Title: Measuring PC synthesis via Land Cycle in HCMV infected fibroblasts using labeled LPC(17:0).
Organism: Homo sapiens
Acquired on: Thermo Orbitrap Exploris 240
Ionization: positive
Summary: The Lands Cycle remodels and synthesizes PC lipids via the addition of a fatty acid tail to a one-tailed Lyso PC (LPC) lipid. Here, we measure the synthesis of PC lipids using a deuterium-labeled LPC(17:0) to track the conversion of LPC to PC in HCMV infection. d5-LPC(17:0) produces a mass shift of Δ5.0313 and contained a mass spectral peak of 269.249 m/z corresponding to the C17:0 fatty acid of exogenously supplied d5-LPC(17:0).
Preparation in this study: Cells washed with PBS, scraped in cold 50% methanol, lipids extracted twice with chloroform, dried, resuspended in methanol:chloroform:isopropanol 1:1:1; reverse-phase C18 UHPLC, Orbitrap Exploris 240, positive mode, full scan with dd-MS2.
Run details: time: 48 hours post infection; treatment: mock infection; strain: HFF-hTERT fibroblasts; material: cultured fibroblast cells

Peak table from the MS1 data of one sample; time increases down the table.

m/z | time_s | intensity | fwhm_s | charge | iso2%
703.638 | 755 | 6.2e4 | 3 | - | -
488.301 | 755 | 5.4e4 | 16 | - | -
1401.208 | 755 | 4.8e4 | 6 | - | -
762.711 | 756 | 4.9e5 | 4 | 1 | 16
966.847 | 756 | 1.1e5 | 14 | 1 | -
1423.297 | 756 | 8.2e4 | 3 | 1 | -
921.787 | 756 | 7.6e4 | 6 | 1 | -
756.698 | 756 | 4.6e4 | 7 | - | -
676.556 | 756 | 4.5e4 | 20 | - | -
920.862 | 756 | 6.5e5 | 7 | 1 | -
605.550 | 756 | 7.9e4 | 10 | - | -
299.062 | 756 | 7.4e4 | 42 | - | -
910.820 | 756 | 6.8e4 | 5 | - | -
678.363 | 756 | 5.2e4 | 15 | - | -
1002.933 | 756 | 5.1e4 | 6 | - | -
551.356 | 756 | 5.0e4 | 6 | - | -
899.745 | 757 | 5.1e5 | 6 | 1 | -
1005.866 | 757 | 5.6e4 | 12 | - | -
952.762 | 758 | 5.8e4 | 4 | - | -
577.519 | 759 | 8.8e4 | 12 | - | -
1038.941 | 760 | 2.8e5 | 7 | 1 | -
788.616 | 760 | 2.7e5 | 3 | 1 | -
786.600 | 760 | 2.1e5 | 3 | 1 | -
708.665 | 760 | 1.8e5 | 4 | 1 | -
713.620 | 760 | 1.5e5 | 5 | 1 | -
792.759 | 760 | 1.4e5 | 5 | 1 | -
732.553 | 760 | 6.1e4 | 10 | - | -
954.847 | 760 | 6.0e5 | 10 | 1 | -
959.803 | 760 | 1.3e5 | 7 | 1 | -
447.156 | 760 | 5.8e4 | 47 | - | -
228.232 | 760 | 5.2e4 | 13 | - | -
429.089 | 760 | 4.6e4 | 13 | - | -
675.508 | 760 | 4.6e4 | 25 | - | -
543.430 | 760 | 4.6e4 | 22 | - | -
830.774 | 761 | 5.3e5 | 7 | 1 | 21
751.635 | 761 | 3.6e5 | 7 | 1 | 17
1870.504 | 761 | 1.7e5 | 4 | 1 | 69
943.768 | 761 | 1.4e5 | 3 | 2 | -
788.727 | 761 | 7.8e4 | 7 | - | -
1869.502 | 761 | 7.4e4 | 3 | - | -
1405.258 | 761 | 7.3e4 | 3 | - | -
767.609 | 761 | 6.9e4 | 6 | 1 | -
925.761 | 762 | 2.6e5 | 7 | 1 | 25
816.759 | 762 | 8.4e4 | 6 | - | -
1040.842 | 762 | 7.6e4 | 3 | - | -
977.774 | 762 | 7.6e4 | 4 | - | -
946.879 | 763 | 5.0e5 | 8 | 1 | -
740.728 | 763 | 4.6e5 | 5 | 1 | -
691.578 | 763 | 4.3e5 | 5 | 1 | -
1981.839 | 763 | 3.8e5 | 3 | 1 | 28
712.696 | 763 | 3.0e5 | 5 | 1 | -
1407.359 | 763 | 2.3e5 | 3 | 1 | 49
1980.837 | 763 | 1.9e5 | 3 | - | -
1306.240 | 763 | 1.7e5 | 3 | 1 | -
1065.881 | 763 | 1.6e5 | 4 | 1 | -
726.711 | 763 | 1.5e5 | 3 | - | -
908.878 | 763 | 1.2e5 | 4 | - | -
1004.863 | 763 | 1.1e5 | 7 | - | -
1562.404 | 763 | 1.1e5 | 4 | 1 | 61
1344.195 | 763 | 9.9e4 | 3 | 1 | -
698.663 | 763 | 8.0e4 | 3 | - | -
355.070 | 763 | 5.3e4 | 45 | - | -
603.535 | 763 | 5.3e4 | 13 | - | -
532.448 | 764 | 4.6e4 | 13 | - | -
512.264 | 764 | 4.6e4 | 15 | - | -
871.771 | 765 | 7.6e4 | 5 | - | -
1331.376 | 765 | 4.9e4 | 5 | - | -
866.816 | 765 | 3.9e5 | 7 | 1 | 17
1354.237 | 765 | 3.6e5 | 4 | 1 | 46
1349.282 | 765 | 2.2e5 | 4 | 1 | 52
951.913 | 765 | 1.4e5 | 5 | - | -
1330.876 | 765 | 6.5e4 | 3 | - | -
766.743 | 766 | 5.2e5 | 5 | 1 | 24
1015.945 | 766 | 4.9e5 | 10 | - | -
738.712 | 766 | 4.4e5 | 4 | 1 | -
1375.297 | 766 | 2.9e5 | 4 | 1 | 46
942.847 | 766 | 2.1e5 | 10 | 1 | -
723.675 | 766 | 1.8e5 | 3 | 1 | -
752.727 | 766 | 1.7e5 | 7 | 1 | -
778.743 | 766 | 1.2e5 | 4 | 1 | -
769.607 | 766 | 1.0e5 | 5 | - | -
1091.897 | 766 | 8.6e4 | 4 | 1 | -
951.777 | 766 | 6.5e4 | 8 | - | -
1380.252 | 767 | 4.8e5 | 4 | 1 | 63
717.594 | 767 | 4.8e5 | 5 | 1 | 16
935.802 | 768 | 2.9e5 | 11 | 1 | 25
836.806 | 768 | 1.6e5 | 6 | 1 | -
739.636 | 768 | 1.5e5 | 4 | 1 | -
841.761 | 768 | 9.0e4 | 4 | - | -
1026.941 | 768 | 8.0e4 | 10 | 1 | -
966.826 | 768 | 6.9e4 | 5 | 1 | -
1014.941 | 769 | 7.0e5 | 9 | - | -
892.831 | 769 | 5.0e5 | 8 | 1 | 17
980.863 | 769 | 3.8e5 | 14 | 1 | -
734.680 | 769 | 3.1e5 | 5 | 1 | -
818.774 | 769 | 2.3e5 | 4 | 1 | -
1016.948 | 769 | 2.0e5 | 8 | 1 | -
1000.925 | 769 | 2.0e5 | 11 | 1 | -
920.899 | 769 | 1.5e5 | 6 | 1 | -
1064.957 | 769 | 8.8e4 | 9 | 1 | -
1016.842 | 769 | 5.6e4 | 3 | - | -
976.926 | 769 | 3.5e5 | 5 | 1 | 27
814.742 | 769 | 6.0e4 | 3 | - | -
985.818 | 769 | 5.8e4 | 7 | 1 | -
772.696 | 770 | 6.7e5 | 5 | 1 | 14
856.789 | 770 | 4.4e5 | 5 | 1 | 21
777.651 | 770 | 3.5e5 | 5 | 1 | -
897.788 | 770 | 8.5e4 | 8 | - | -
793.625 | 770 | 8.3e4 | 4 | - | -
842.775 | 770 | 6.6e4 | 3 | - | -
1042.857 | 771 | 5.5e4 | 3 | - | -
1345.147 | 772 | 1.8e5 | 20 | - | -
689.620 | 772 | 1.4e5 | 7 | 1 | -
862.821 | 773 | 1.5e5 | 6 | 1 | -
980.777 | 773 | 1.1e5 | 4 | 2 | -
946.915 | 773 | 1.0e5 | 7 | - | -
947.918 | 773 | 1.0e5 | 5 | - | -
867.776 | 773 | 8.3e4 | 5 | - | -
969.866 | 773 | 7.8e4 | 13 | - | -
1944.523 | 773 | 4.9e4 | 3 | 1 | -
983.276 | 774 | 7.5e4 | 3 | - | -
1583.434 | 774 | 5.7e4 | 3 | - | -
980.277 | 774 | 5.4e4 | 3 | - | -
923.801 | 774 | 5.2e4 | 4 | 1 | -
1350.102 | 774 | 4.7e4 | 19 | - | -
918.847 | 774 | 2.8e5 | 7 | 1 | -
743.610 | 774 | 1.7e5 | 6 | 1 | -
1002.941 | 774 | 1.6e5 | 7 | 1 | -
1346.150 | 774 | 1.5e5 | 23 | - | -
792.759 | 774 | 1.4e5 | 6 | 1 | -
764.727 | 774 | 1.2e5 | 6 | 1 | -
992.841 | 774 | 5.6e4 | 3 | - | -
1090.973 | 774 | 5.4e4 | 10 | - | -
677.620 | 775 | 1.0e5 | 3 | - | -
1006.879 | 775 | 8.2e4 | 13 | 1 | -
1429.240 | 775 | 7.8e4 | 29 | 1 | -
962.822 | 776 | 7.8e4 | 10 | - | -
885.787 | 777 | 5.8e5 | 5 | 1 | 20
950.910 | 777 | 3.5e5 | 6 | 1 | 24
922.879 | 777 | 2.1e5 | 6 | 1 | -
901.761 | 777 | 1.1e5 | 6 | 1 | -
998.910 | 777 | 6.5e4 | 6 | - | -
798.711 | 778 | 1.5e5 | 5 | - | -
803.667 | 778 | 7.5e4 | 3 | - | -
1351.105 | 778 | 5.4e4 | 16 | - | -
579.535 | 778 | 4.6e4 | 5 | - | -
882.807 | 779 | 8.2e4 | 3 | 1 | -
956.863 | 779 | 6.3e5 | 10 | 1 | -
1040.957 | 779 | 3.0e5 | 9 | 1 | -
944.863 | 779 | 1.7e5 | 15 | - | -
1349.168 | 779 | 6.9e4 | 17 | - | -
1431.252 | 779 | 6.6e4 | 22 | - | -
1028.957 | 779 | 6.4e4 | 20 | - | -
715.636 | 780 | 2.5e5 | 5 | 1 | -
794.774 | 780 | 1.8e5 | 4 | 1 | -
710.680 | 780 | 1.7e5 | 5 | 1 | -
1347.159 | 780 | 1.4e5 | 23 | - | -
961.818 | 780 | 1.4e5 | 10 | - | -
911.802 | 782 | 5.7e5 | 5 | 1 | 21
976.926 | 782 | 4.0e5 | 5 | 1 | 25
948.895 | 782 | 2.4e5 | 7 | 1 | -
1066.973 | 782 | 1.2e5 | 10 | 1 | 29
927.776 | 782 | 1.1e5 | 6 | 1 | -
830.774 | 782 | 8.7e4 | 4 | 1 | -
228.232 | 782 | 4.9e4 | 14 | - | -
818.774 | 783 | 4.1e5 | 5 | 1 | -
769.625 | 783 | 3.4e5 | 5 | 1 | 13
790.743 | 783 | 3.3e5 | 4 | 1 | -
775.706 | 783 | 1.8e5 | 4 | 1 | -
1348.166 | 783 | 1.2e5 | 16 | - | -
804.758 | 783 | 8.9e4 | 5 | 1 | -
987.834 | 783 | 5.3e4 | 10 | 1 | -
1017.786 | 783 | 1.2e5 | 4 | 2 | -
295.190 | 783 | 5.1e4 | 23 | - | -
937.818 | 786 | 2.6e5 | 7 | 1 | 26
1002.941 | 786 | 1.3e5 | 5 | 1 | -
945.866 | 786 | 9.5e4 | 21 | - | -
736.696 | 786 | 8.6e4 | 5 | 1 | -
741.652 | 786 | 8.1e4 | 5 | 1 | -
1018.858 | 786 | 7.0e4 | 7 | - | -
820.790 | 787 | 9.5e4 | 4 | 1 | -
968.842 | 788 | 2.1e5 | 6 | 1 | 26
970.879 | 788 | 1.4e5 | 15 | 1 | -
973.797 | 788 | 6.6e4 | 4 | - | -
953.792 | 788 | 6.0e4 | 7 | 1 | -
838.821 | 788 | 5.6e4 | 3 | - | -
894.847 | 788 | 1.2e5 | 10 | 1 | -
1052.936 | 788 | 9.9e4 | 6 | 1 | -
922.915 | 788 | 7.0e4 | 3 | 1 | -
1032.894 | 788 | 5.4e4 | 12 | - | -
774.712 | 789 | 5.9e5 | 6 | 1 | 17
779.667 | 789 | 3.0e5 | 6 | 1 | 20
795.641 | 789 | 8.1e4 | 6 | 1 | -
858.805 | 790 | 4.2e5 | 6 | 1 | 21
844.790 | 790 | 8.2e4 | 6 | 1 | -
816.759 | 790 | 5.9e4 | 4 | - | -
703.636 | 791 | 4.6e5 | 4 | 1 | 14
782.774 | 791 | 2.2e5 | 4 | 1 | -
698.680 | 791 | 1.3e5 | 4 | 1 | -
1008.894 | 791 | 9.7e4 | 10 | 1 | -
1092.989 | 791 | 5.6e4 | 10 | - | -
1078.952 | 792 | 3.0e5 | 6 | 1 | 33
999.813 | 792 | 1.1e5 | 6 | 1 | -
1064.936 | 792 | 6.6e4 | 3 | - | -
869.792 | 792 | 5.9e4 | 5 | - | -
1004.955 | 792 | 5.7e4 | 12 | 1 | -
878.728 | 792 | 5.3e4 | 119 | - | -
958.879 | 792 | 6.0e5 | 11 | 1 | -
994.857 | 792 | 5.9e5 | 5 | 1 | 32
1042.973 | 792 | 2.4e5 | 9 | 1 | 37
948.931 | 792 | 1.3e5 | 6 | 1 | -
920.863 | 792 | 1.3e5 | 10 | 1 | -
963.834 | 792 | 1.1e5 | 9 | 1 | 31
864.837 | 792 | 9.9e4 | 7 | 1 | -
1036.905 | 792 | 5.0e4 | 3 | - | -
1021.874 | 792 | 4.6e4 | 10 | - | -
894.826 | 793 | 2.4e5 | 5 | 1 | 22
978.920 | 793 | 9.2e4 | 5 | 1 | -
788.616 | 794 | 5.4e5 | 3 | - | -
786.600 | 794 | 4.9e5 | 6 | - | -
794.774 | 794 | 2.5e5 | 4 | 1 | -
745.625 | 794 | 2.4e5 | 5 | 1 | 14
766.743 | 794 | 1.7e5 | 5 | - | -
806.774 | 794 | 5.5e4 | 9 | - | -
838.785 | 794 | 5.2e4 | 68 | - | -
532.448 | 794 | 4.5e4 | 72 | - | -
1373.178 | 795 | 2.1e5 | 20 | 1 | 83
762.711 | 795 | 1.9e5 | 5 | 1 | -
767.746 | 795 | 1.5e5 | 4 | - | -
1437.318 | 795 | 1.5e5 | 3 | - | -
846.805 | 795 | 1.3e5 | 4 | 1 | -
1054.796 | 795 | 1.2e5 | 4 | 2 | -
1457.272 | 795 | 1.2e5 | 8 | 1 | 86
944.842 | 795 | 1.2e5 | 6 | 1 | -
767.667 | 795 | 9.4e4 | 4 | - | -
1436.315 | 795 | 8.3e4 | 3 | - | -
780.759 | 795 | 7.9e4 | 4 | 1 | -
768.670 | 795 | 7.5e4 | 4 | - | -
1020.873 | 795 | 7.3e4 | 7 | - | -
1028.936 | 795 | 7.2e4 | 4 | - | -
1378.133 | 795 | 6.5e4 | 21 | 1 | 86
871.757 | 795 | 4.8e4 | 21 | - | -
946.879 | 796 | 1.9e5 | 8 | 1 | -
800.727 | 796 | 1.0e5 | 4 | 1 | -
1030.973 | 796 | 6.2e4 | 6 | - | -
890.852 | 796 | 5.7e4 | 5 | - | -
766.580 | 796 | 5.4e4 | 16 | - | -
1034.910 | 797 | 8.1e4 | 5 | - | -
974.947 | 797 | 5.5e4 | 4 | - | -
920.842 | 797 | 3.0e5 | 7 | 1 | 19
1004.936 | 797 | 1.6e5 | 6 | 1 | -
925.797 | 798 | 7.7e4 | 6 | 1 | -
970.857 | 799 | 3.4e5 | 7 | 1 | 33
1054.951 | 799 | 2.2e5 | 6 | 1 | 22
1068.989 | 799 | 1.3e5 | 9 | 1 | 31
975.813 | 799 | 8.1e4 | 6 | 1 | -
755.667 | 800 | 6.6e5 | 6 | 1 | 17
834.805 | 800 | 6.1e5 | 6 | 1 | 20
1376.196 | 800 | 1.3e5 | 21 | - | -
989.850 | 800 | 6.9e4 | 8 | 1 | -
1460.290 | 800 | 5.0e4 | 14 | - | -
777.722 | 800 | 4.8e4 | 3 | - | -
913.818 | 801 | 3.7e5 | 5 | 1 | 19
996.873 | 801 | 2.4e5 | 7 | 1 | 27
978.941 | 801 | 1.9e5 | 5 | 1 | 34
771.641 | 801 | 1.2e5 | 6 | 1 | -
950.910 | 801 | 1.2e5 | 6 | 1 | -
1080.967 | 801 | 1.1e5 | 7 | 1 | 37
820.790 | 801 | 1.1e5 | 6 | 1 | -
792.758 | 801 | 9.1e4 | 6 | - | -
929.792 | 801 | 8.8e4 | 4 | - | -
1001.828 | 802 | 5.0e4 | 7 | 1 | -
826.743 | 803 | 1.1e5 | 5 | 1 | -
910.836 | 803 | 5.9e4 | 4 | - | -
1096.008 | 803 | 4.8e4 | 12 | - | -
946.857 | 804 | 1.4e5 | 12 | 1 | 32
1031.955 | 804 | 7.2e4 | 6 | - | -
1030.951 | 804 | 6.8e4 | 9 | - | -
1091.306 | 804 | 6.2e4 | 3 | 2 | -
447.347 | 804 | 4.7e4 | 30 | - | -
934.878 | 805 | 5.0e5 | 7 | 1 | 21
1018.973 | 805 | 2.5e5 | 7 | 1 | 34
415.273 | 805 | 4.8e4 | 15 | - | -
939.834 | 806 | 1.1e5 | 6 | 1 | -
908.842 | 806 | 6.5e4 | 3 | - | -
1004.957 | 806 | 5.2e4 | 6 | 1 | -
1010.910 | 806 | 1.1e5 | 10 | 1 | -
743.667 | 807 | 1.5e5 | 5 | 1 | -
738.712 | 807 | 1.5e5 | 5 | 1 | -
822.805 | 807 | 1.4e5 | 5 | 1 | -
1095.004 | 807 | 5.2e4 | 11 | - | -
369.351 | 808 | 4.3e5 | 5 | 1 | -
1044.988 | 808 | 3.4e5 | 7 | 1 | 27
846.805 | 808 | 2.5e5 | 4 | 1 | -
797.656 | 808 | 2.5e5 | 6 | 1 | -
818.774 | 808 | 1.7e5 | 5 | 1 | -
803.738 | 808 | 1.5e5 | 3 | 1 | -
1030.973 | 808 | 7.4e4 | 7 | 1 | -
832.790 | 808 | 7.3e4 | 3 | 1 | -
858.805 | 808 | 5.8e4 | 4 | - | -
1022.889 | 808 | 4.9e4 | 12 | - | -
965.850 | 809 | 1.4e5 | 7 | 1 | 32
1002.941 | 809 | 4.9e4 | 6 | 1 | -
415.152 | 809 | 4.8e4 | 17 | - | -
934.857 | 810 | 7.0e4 | 5 | 1 | -
506.348 | 810 | 4.5e4 | 34 | - | -
1485.302 | 811 | 6.9e4 | 19 | - | -
769.675 | 811 | 5.2e4 | 50 | - | -
1071.004 | 812 | 2.2e5 | 7 | 1 | 27
991.865 | 812 | 9.4e4 | 7 | 1 | -
764.727 | 812 | 7.8e4 | 7 | - | -
849.824 | 812 | 5.0e4 | 5 | - | -
1406.164 | 812 | 4.7e4 | 17 | 1 | -
986.910 | 813 | 4.8e5 | 9 | 1 | -
1401.209 | 813 | 1.2e5 | 19 | 1 | -
848.821 | 813 | 5.2e4 | 6 | - | -
896.841 | 814 | 2.3e5 | 5 | 1 | 24
980.935 | 814 | 1.2e5 | 4 | 1 | -
1128.815 | 814 | 9.6e4 | 4 | 2 | -
977.829 | 814 | 5.6e4 | 7 | - | -
1486.306 | 814 | 4.9e4 | 19 | - | -
972.873 | 815 | 1.9e5 | 9 | 1 | 40
802.743 | 815 | 8.6e4 | 5 | - | -
886.836 | 815 | 6.6e4 | 4 | - | -
402.208 | 815 | 5.8e4 | 82 | - | -
1056.967 | 816 | 1.0e5 | 10 | 1 | -
623.576 | 816 | 1.1e5 | 7 | 1 | -
948.894 | 816 | 9.7e4 | 11 | 1 | -
1036.925 | 816 | 5.7e4 | 9 | 1 | -
461.290 | 816 | 4.6e4 | 15 | - | -
1006.951 | 817 | 4.1e5 | 5 | 1 | 27
927.812 | 817 | 2.9e5 | 5 | 1 | 19
964.904 | 817 | 6.5e4 | 3 | 1 | -
892.868 | 817 | 4.8e4 | 6 | - | -
731.667 | 818 | 2.3e5 | 5 | 1 | -
810.806 | 818 | 1.7e5 | 4 | 1 | -
998.889 | 818 | 1.2e5 | 10 | 1 | 27
726.712 | 818 | 1.1e5 | 4 | - | -
992.936 | 818 | 9.3e4 | 4 | 1 | -
1013.928 | 818 | 7.4e4 | 12 | - | -
1082.983 | 818 | 6.7e4 | 7 | - | -
974.910 | 820 | 1.0e5 | 7 | 1 | -
1059.004 | 820 | 5.2e4 | 4 | - | -
1408.176 | 820 | 5.1e4 | 11 | - | -
794.774 | 820 | 5.1e5 | 4 | 1 | 10
822.805 | 820 | 4.9e5 | 5 | 1 | 19
1032.967 | 820 | 4.8e5 | 5 | 1 | 26
773.656 | 820 | 4.7e5 | 5 | 1 | 16
1492.377 | 820 | 3.1e5 | 4 | 1 | 73
1487.422 | 820 | 1.9e5 | 3 | 1 | -
779.737 | 820 | 1.8e5 | 3 | 1 | -
808.790 | 820 | 1.5e5 | 5 | 1 | -
649.591 | 820 | 1.3e5 | 7 | 1 | -
1403.221 | 820 | 1.2e5 | 19 | 1 | -
834.805 | 820 | 1.2e5 | 5 | 1 | -
825.670 | 820 | 1.1e5 | 6 | 1 | -
1147.960 | 820 | 7.5e4 | 4 | 1 | -
990.920 | 820 | 6.5e4 | 4 | 1 | -
735.701 | 820 | 6.3e4 | 3 | - | -
1487.314 | 820 | 6.3e4 | 20 | - | -
828.758 | 820 | 6.1e4 | 4 | - | -
918.883 | 820 | 5.9e4 | 6 | - | -
429.089 | 820 | 4.8e4 | 185 | - | -
953.828 | 821 | 2.0e5 | 6 | 1 | 26
1018.952 | 821 | 9.2e4 | 5 | 1 | -
766.743 | 821 | 8.9e4 | 4 | - | -
1166.324 | 822 | 1.3e5 | 4 | 2 | -
1012.924 | 822 | 1.1e5 | 10 | - | -
1097.020 | 822 | 6.3e4 | 12 | - | -
918.847 | 822 | 4.7e4 | 66 | - | -
936.894 | 824 | 1.6e5 | 6 | 1 | -
1020.988 | 825 | 8.7e4 | 6 | 1 | -
447.347 | 825 | 5.2e4 | 49 | - | -
626.233 | 825 | 5.1e4 | 37 | - | -
908.256 | 825 | 4.6e4 | 8 | - | -
862.836 | 825 | 5.4e5 | 6 | 1 | 21
799.672 | 825 | 9.2e4 | 6 | 1 | -
848.821 | 825 | 9.0e4 | 6 | - | -
820.790 | 825 | 6.9e4 | 6 | 1 | -
420.219 | 825 | 5.0e4 | 109 | - | -
783.698 | 826 | 5.4e5 | 6 | 1 | 14
1038.941 | 826 | 5.5e4 | 10 | - | -
967.866 | 827 | 9.9e4 | 6 | - | -
1058.983 | 827 | 7.1e4 | 7 | 1 | -
979.850 | 827 | 5.4e4 | 47 | - | -
962.910 | 828 | 3.7e5 | 7 | 1 | 22
974.889 | 828 | 1.3e5 | 7 | 1 | -
1047.004 | 829 | 2.5e5 | 7 | 1 | 25
854.774 | 829 | 9.1e4 | 4 | - | -
938.866 | 829 | 5.9e4 | 3 | - | -
1033.991 | 829 | 5.4e4 | 4 | - | -
990.932 | 829 | 1.3e5 | 7 | 1 | -
855.777 | 829 | 8.0e4 | 4 | - | -
443.185 | 829 | 4.7e4 | 45 | - | -
1202.835 | 831 | 8.0e4 | 5 | 2 | -
988.926 | 832 | 5.3e5 | 7 | 1 | -
993.881 | 832 | 1.2e5 | 7 | 1 | 26
1059.004 | 832 | 5.4e4 | 7 | - | -
754.743 | 832 | 5.1e4 | 3 | - | -
1073.020 | 833 | 3.1e5 | 7 | 1 | 32
